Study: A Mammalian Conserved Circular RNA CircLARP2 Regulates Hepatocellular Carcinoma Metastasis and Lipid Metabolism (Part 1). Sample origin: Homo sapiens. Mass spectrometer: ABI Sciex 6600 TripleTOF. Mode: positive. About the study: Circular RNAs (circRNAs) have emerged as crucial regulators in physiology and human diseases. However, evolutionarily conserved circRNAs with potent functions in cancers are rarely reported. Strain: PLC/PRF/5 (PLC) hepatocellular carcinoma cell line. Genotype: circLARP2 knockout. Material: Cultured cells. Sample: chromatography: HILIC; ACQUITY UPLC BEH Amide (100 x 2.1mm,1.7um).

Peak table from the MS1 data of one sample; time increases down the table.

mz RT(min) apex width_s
692.5573 9.96 4.8e8 8
1492.1297 9.96 4.8e7 5
1494.0852 9.96 4.3e7 5
607.5074 9.98 7.2e7 8
1496.0375 9.98 3.9e7 6
748.5258 10.00 1.1e9 7
793.5918 10.00 2.9e8 9
804.5883 10.00 3.3e7 7
385.2729 10.02 3.5e7 8
796.5809 10.04 2.8e7 8
772.5831 10.07 1.5e9 7
774.5413 10.07 3.6e8 6
601.5180 10.07 3.6e7 8
822.5985 10.07 2.9e7 6
718.5726 10.09 2.1e9 16
742.5361 10.09 1.1e8 8
1436.1387 10.11 4.6e7 6
1490.1525 10.11 4.0e7 6
768.5881 10.15 9.2e8 8
742.5724 10.15 3.1e8 9
1512.1712 10.18 2.7e7 9
794.6037 10.20 9.0e8 7
704.5568 10.20 8.2e7 9
766.5361 10.20 8.1e7 9
750.5415 10.20 6.2e7 7
804.5883 10.20 5.8e7 7
629.5490 10.21 2.2e8 7
820.6195 10.24 1.7e8 8
906.6051 10.24 2.8e7 7
834.5988 10.29 5.6e8 6
784.5833 10.29 5.5e8 7
798.5990 10.29 1.1e8 10
860.6146 10.30 1.2e8 7
674.5106 10.32 8.8e7 7
780.5887 10.32 4.0e7 7
704.5212 10.32 3.3e7 7
724.5259 10.34 6.7e8 7
706.5727 10.34 1.3e8 7
818.6042 10.34 9.5e7 7
583.5075 10.34 5.1e7 7
1448.0452 10.34 2.7e7 4
744.5883 10.36 7.5e8 8
810.5990 10.36 3.3e8 9
836.6122 10.36 1.8e8 10
792.5885 10.36 1.3e8 8
762.5422 10.36 4.4e7 7
750.5415 10.37 3.7e8 6
704.5571 10.37 1.6e8 6
806.6041 10.37 5.8e7 7
700.5263 10.37 3.2e7 7
609.5230 10.37 3.2e7 6
770.6037 10.40 1.3e8 7
734.5675 10.41 2.4e9 6
730.5363 10.41 3.2e7 7
605.5493 10.41 2.8e7 7
731.6048 10.42 4.5e8 6
1468.1283 10.42 5.1e7 5
1494.1445 10.44 1.3e8 5
862.6302 10.45 4.1e7 6
730.5730 10.47 5.2e7 9
760.5828 10.53 1.1e10 10
1520.1606 10.53 7.7e8 8
1546.1765 10.60 3.2e8 7
811.6023 10.62 5.1e7 8
810.5991 10.64 9.2e7 8
651.5334 10.64 4.1e7 7
1572.1922 10.65 2.7e8 7
786.5985 10.66 6.2e9 11
792.5522 10.66 1.9e8 7
836.6146 10.66 7.6e7 9
605.5490 10.66 4.0e7 11
794.6285 10.69 6.5e7 5
538.5184 10.69 5.1e7 6
790.5579 10.69 4.0e7 14
520.5080 10.70 2.1e8 6
264.2681 10.70 3.8e7 8
732.5882 10.72 2.0e8 9
758.6038 10.74 8.2e7 9
776.5574 10.74 5.3e7 7
768.5517 10.74 4.8e7 7
782.6043 10.74 2.7e7 9
738.5418 10.74 2.7e7 6
748.5833 10.78 5.0e8 9
818.6040 10.78 3.7e8 7
750.5416 10.78 1.1e8 8
770.6034 10.78 1.0e8 16
759.6070 10.78 4.0e7 9
812.6145 10.82 5.7e8 10
768.5884 10.82 1.9e8 8
631.5649 10.82 7.6e7 7
726.5418 10.84 5.3e7 7
794.6036 10.88 1.1e8 11
718.5368 10.89 8.4e8 6
577.5180 10.89 3.5e8 6
733.6210 10.89 4.1e7 6
764.5729 10.89 3.5e7 5
1436.0663 10.90 4.8e7 5
680.4791 10.90 2.6e7 6
663.4524 10.91 3.5e8 6
708.5104 10.91 7.3e7 6
